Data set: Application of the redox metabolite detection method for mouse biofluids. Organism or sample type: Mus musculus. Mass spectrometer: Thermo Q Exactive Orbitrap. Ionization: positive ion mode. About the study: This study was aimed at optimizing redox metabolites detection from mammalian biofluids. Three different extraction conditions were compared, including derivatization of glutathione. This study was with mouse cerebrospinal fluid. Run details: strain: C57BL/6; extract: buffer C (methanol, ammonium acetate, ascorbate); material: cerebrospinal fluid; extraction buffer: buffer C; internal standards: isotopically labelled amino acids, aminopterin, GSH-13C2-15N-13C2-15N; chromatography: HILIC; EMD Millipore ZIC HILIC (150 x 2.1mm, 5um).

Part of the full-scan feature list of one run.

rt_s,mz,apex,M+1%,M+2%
404,234.149,1.9e4,-,-
404,211.180,1.9e4,-,-
405,194.048,5.6e4,-,-
405,190.972,5.4e4,-,-
405,367.143,3.3e4,-,-
405,246.095,3.1e4,-,-
405,418.949,3.0e4,-,-
405,245.160,2.6e4,-,-
405,239.128,2.3e4,-,-
405,439.381,2.1e4,-,-
405,632.957,2.1e4,-,-
405,154.123,1.8e4,-,-
405,145.122,1.8e4,-,-
407,282.119,7.3e4,-,-
407,182.190,5.6e4,-,-
407,247.042,4.9e4,-,-
407,355.284,3.2e4,-,-
407,684.611,3.2e4,-,-
407,546.463,3.1e4,-,-
407,493.407,3.0e4,-,-
407,270.217,3.0e4,-,-
407,452.394,2.8e4,-,-
407,219.005,2.6e4,-,-
407,643.020,2.5e4,-,-
407,177.112,2.1e4,-,-
407,170.117,2.1e4,-,-
407,235.056,2.0e4,-,-
407,136.076,1.8e4,-,-
407,284.294,1.8e4,-,-
407,288.253,1.7e4,-,-
407,319.078,1.7e4,-,-
407,144.102,1.7e4,-,-
407,71.086,1.4e4,-,-
408,178.035,4.6e4,-,-
408,466.981,4.1e4,-,-
408,658.997,2.8e4,-,-
408,658.508,2.8e4,-,-
408,879.022,2.7e4,-,-
408,173.118,2.3e4,-,-
408,601.522,2.0e4,-,-
